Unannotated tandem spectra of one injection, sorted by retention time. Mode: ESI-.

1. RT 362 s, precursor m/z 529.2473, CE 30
461.254   100% / 461.390   8%

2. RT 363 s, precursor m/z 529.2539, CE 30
461.256   100% / 175.041   14% / 429.230   12% / 461.964   7%

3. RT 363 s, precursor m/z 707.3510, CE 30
397.139   100% / 263.202   87% / 415.148   83%

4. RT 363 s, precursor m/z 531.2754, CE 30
249.185   100% / 463.264   45% / 461.251   44%

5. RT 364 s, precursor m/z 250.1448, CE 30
250.144   100%

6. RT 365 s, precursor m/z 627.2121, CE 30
551.197   100% / 627.212   64% / 302.040   25% / 157.043   12%

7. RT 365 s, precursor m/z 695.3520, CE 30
397.135   100% / 251.202   41%

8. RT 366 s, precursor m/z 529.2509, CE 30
461.256   100% / 429.231   15%

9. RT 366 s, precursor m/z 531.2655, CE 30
463.270   100% / 461.257   78% / 274.925   15%

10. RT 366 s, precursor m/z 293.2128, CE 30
109.510   100%

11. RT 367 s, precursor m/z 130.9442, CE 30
100.935   100%

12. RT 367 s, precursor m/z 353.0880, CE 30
191.058   100%

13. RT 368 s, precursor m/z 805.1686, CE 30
130.944   100% / 559.385   37%

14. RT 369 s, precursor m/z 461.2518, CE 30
461.254   100% / 429.225   91% / 161.023   72% / 179.035   61% / 175.042   55% / 135.044   52%

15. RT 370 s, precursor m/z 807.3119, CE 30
130.943   100% / 100.933   45%

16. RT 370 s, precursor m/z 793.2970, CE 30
116.928   100% / 117.498   4%

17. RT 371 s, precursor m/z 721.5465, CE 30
397.136   100% / 277.217   59% / 415.147   42% / 235.082   13% / 179.056   6% / 161.045   5% / 101.024   5% / 113.024   4% / 125.024   4% / 305.089   4%

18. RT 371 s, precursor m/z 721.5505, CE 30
397.136   100% / 277.218   62% / 415.146   45% / 235.082   14% / 179.056   6% / 161.045   6% / 119.035   5% / 101.024   4% / 143.035   4% / 305.088   4%

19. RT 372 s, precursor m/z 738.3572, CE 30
128.965   100% / 396.923   73%

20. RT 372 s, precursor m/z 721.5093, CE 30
397.136   100% / 277.217   56% / 415.146   43% / 235.082   12% / 125.024   5% / 179.056   5% / 161.045   5% / 119.035   4%

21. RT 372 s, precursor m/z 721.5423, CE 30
397.136   100% / 277.217   60% / 415.147   43% / 235.082   13% / 179.056   5% / 119.035   5% / 161.045   5% / 101.024   5% / 125.024   4% / 287.077   4% / 305.088   4%

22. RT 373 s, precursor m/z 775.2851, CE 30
775.286   100% / 739.263   40% / 116.928   28% / 729.279   28% / 387.168   25% / 303.021   19% / 601.281   17% / 579.221   16% / 649.238   16%

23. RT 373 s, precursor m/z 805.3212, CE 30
128.949   100% / 397.135   8% / 128.037   6%

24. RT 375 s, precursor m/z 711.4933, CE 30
397.135   100% / 277.216   41% / 415.149   32% / 675.358   9% / 235.081   5% / 143.036   4%

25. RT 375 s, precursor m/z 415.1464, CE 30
125.023   100%

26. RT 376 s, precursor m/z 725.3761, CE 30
399.142   100% / 278.219   61% / 417.153   52% / 400.144   48% / 401.146   38% / 397.136   33%

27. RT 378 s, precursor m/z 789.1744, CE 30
112.985   100% / 130.944   28% / 397.135   13% / 100.933   11% / 345.206   9% / 697.332   9% / 415.146   6%

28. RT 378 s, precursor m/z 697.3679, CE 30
397.136   100% / 253.216   58% / 415.146   57% / 119.035   14% / 589.252   12% / 235.083   12% / 101.024   11% / 633.241   10% / 143.035   10%

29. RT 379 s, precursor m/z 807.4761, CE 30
130.944   100% / 100.933   55%

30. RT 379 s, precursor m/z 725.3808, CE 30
401.146   100% / 417.154   74% / 399.141   67% / 400.146   66% / 278.221   54% / 418.152   54%

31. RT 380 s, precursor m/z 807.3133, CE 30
130.944   100% / 100.933   60%

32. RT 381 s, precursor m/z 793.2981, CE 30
116.928   100% / 116.996   5%

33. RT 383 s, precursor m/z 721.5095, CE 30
397.136   100% / 277.217   56% / 415.147   40% / 235.082   12% / 179.056   6% / 161.045   5% / 125.024   4% / 101.024   4% / 305.088   4%

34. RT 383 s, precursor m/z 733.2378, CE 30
614.204   100% / 733.238   97% / 687.234   13% / 689.249   11% / 601.195   11% / 586.174   8% / 305.667   6% / 688.246   4%

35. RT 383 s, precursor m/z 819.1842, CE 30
130.944   100% / 100.933   42% / 569.173   6% / 757.143   5%

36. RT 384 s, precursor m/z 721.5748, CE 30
397.136   100% / 277.217   57% / 415.147   39% / 235.082   12% / 179.056   5% / 161.045   5% / 101.024   5% / 125.024   4% / 119.034   4%

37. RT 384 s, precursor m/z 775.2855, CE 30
775.286   100% / 116.928   70% / 739.272   66% / 729.282   54% / 387.167   54% / 441.177   42% / 451.062   41% / 762.408   19% / 537.137   16%

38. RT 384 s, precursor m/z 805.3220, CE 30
128.949   100% / 116.928   23% / 129.020   10% / 165.161   5%

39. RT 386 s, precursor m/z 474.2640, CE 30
277.218   100%

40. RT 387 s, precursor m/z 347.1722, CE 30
301.166   100% / 217.070   93% / 285.135   56%

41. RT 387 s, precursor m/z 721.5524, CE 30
397.136   100% / 277.217   57% / 415.146   42% / 235.082   12% / 179.056   5% / 305.088   5% / 161.046   4% / 101.024   4%

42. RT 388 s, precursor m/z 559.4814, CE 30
277.217   100% / 253.093   12%

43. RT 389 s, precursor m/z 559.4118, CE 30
277.218   100% / 253.093   11%

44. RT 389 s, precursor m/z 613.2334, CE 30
116.928   100% / 100.933   92% / 435.188   66% / 387.167   49% / 577.213   37% / 226.967   25% / 361.148   21% / 504.183   19% / 224.949   18% / 198.971   16% / 196.958   13% / 277.216   12%

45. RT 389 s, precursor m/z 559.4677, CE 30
277.218   100% / 253.093   11%

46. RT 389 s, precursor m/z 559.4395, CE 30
277.218   100% / 253.093   11%

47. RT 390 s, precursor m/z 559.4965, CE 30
277.218   100% / 253.093   10%

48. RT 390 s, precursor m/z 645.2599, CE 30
130.944   100% / 100.933   88% / 101.218   6%

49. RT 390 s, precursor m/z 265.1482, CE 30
265.146   100% / 243.664   28%

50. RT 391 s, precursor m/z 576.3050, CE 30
225.007   100% / 226.011   69% / 561.084   30% / 332.908   29%

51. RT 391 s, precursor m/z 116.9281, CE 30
100.927   100%

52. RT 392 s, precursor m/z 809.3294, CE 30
130.944   100% / 100.933   37%

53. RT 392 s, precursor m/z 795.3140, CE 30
116.928   100% / 118.926   9%

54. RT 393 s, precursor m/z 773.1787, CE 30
130.944   100% / 100.933   69%

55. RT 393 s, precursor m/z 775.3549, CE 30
100.934   100% / 130.947   77%

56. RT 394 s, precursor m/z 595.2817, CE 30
527.288   100% / 277.219   76% / 249.062   67%

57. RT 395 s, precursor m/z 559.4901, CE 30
277.218   100% / 253.093   11%

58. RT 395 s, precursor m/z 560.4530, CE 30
278.221   100% / 277.217   57% / 253.093   10% / 254.096   8%

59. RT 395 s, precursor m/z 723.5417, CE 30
397.136   100% / 279.233   51% / 415.146   38% / 235.083   13% / 179.056   5%

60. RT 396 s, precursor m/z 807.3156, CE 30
130.943   100% / 100.933   71%

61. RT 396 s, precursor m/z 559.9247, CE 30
278.221   100% / 277.218   60% / 253.093   11% / 254.097   6%

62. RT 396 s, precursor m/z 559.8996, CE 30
278.221   100% / 277.218   56% / 253.093   12% / 254.097   7%

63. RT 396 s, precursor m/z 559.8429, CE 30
278.221   100% / 277.218   65% / 253.093   14% / 254.097   5%

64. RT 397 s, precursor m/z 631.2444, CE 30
116.928   100%

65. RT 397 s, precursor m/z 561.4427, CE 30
277.218   100% / 278.221   94% / 279.224   85% / 253.093   12% / 255.098   9% / 254.097   8%

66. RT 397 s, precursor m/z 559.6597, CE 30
277.217   100% / 253.093   9%

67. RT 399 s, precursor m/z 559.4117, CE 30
277.218   100% / 253.093   11%

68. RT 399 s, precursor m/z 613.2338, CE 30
100.933   100% / 116.929   85% / 435.183   54% / 387.165   49% / 577.210   37% / 268.976   30% / 156.959   20% / 242.960   20% / 277.215   17% / 613.229   16% / 170.941   16% / 361.145   15% / 298.986   13%

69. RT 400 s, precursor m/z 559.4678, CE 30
277.218   100% / 253.093   10%

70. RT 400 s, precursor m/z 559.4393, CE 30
277.217   100% / 253.093   10%

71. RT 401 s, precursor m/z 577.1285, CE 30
225.007   100% / 299.045   23% / 164.986   22% / 206.997   11% / 277.217   10% / 152.986   10% / 243.018   9% / 125.024   7% / 148.991   6% / 122.975   5% / 182.996   5%

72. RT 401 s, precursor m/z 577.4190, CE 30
225.008   100% / 164.986   30% / 299.045   25% / 577.421   24% / 152.986   14% / 277.217   14% / 243.018   13% / 206.997   12% / 125.024   10% / 148.991   6% / 182.996   5% / 122.976   5%

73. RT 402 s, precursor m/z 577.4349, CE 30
225.008   100% / 164.986   27% / 299.045   22% / 277.218   16% / 577.438   13% / 152.986   11% / 243.018   11% / 206.997   11% / 148.991   8% / 125.024   7% / 182.997   7% / 122.975   6% / 134.975   5%

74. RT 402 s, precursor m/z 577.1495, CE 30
225.008   100% / 164.986   25% / 299.045   22% / 277.217   15% / 152.986   12% / 206.997   11% / 243.018   10% / 125.024   8% / 148.991   7% / 182.996   5%

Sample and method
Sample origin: Ipomoea batatas
MS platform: Shimadzu LCMS-9030
Strain: Bellevue
Material: leaves
Extract: 80% methanol
Method: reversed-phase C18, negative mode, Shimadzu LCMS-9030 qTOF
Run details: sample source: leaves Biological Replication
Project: Metabolomic profiles of sweet potato (Ipomoea batatas) cultivars: Insights into biochemical differences
Accession: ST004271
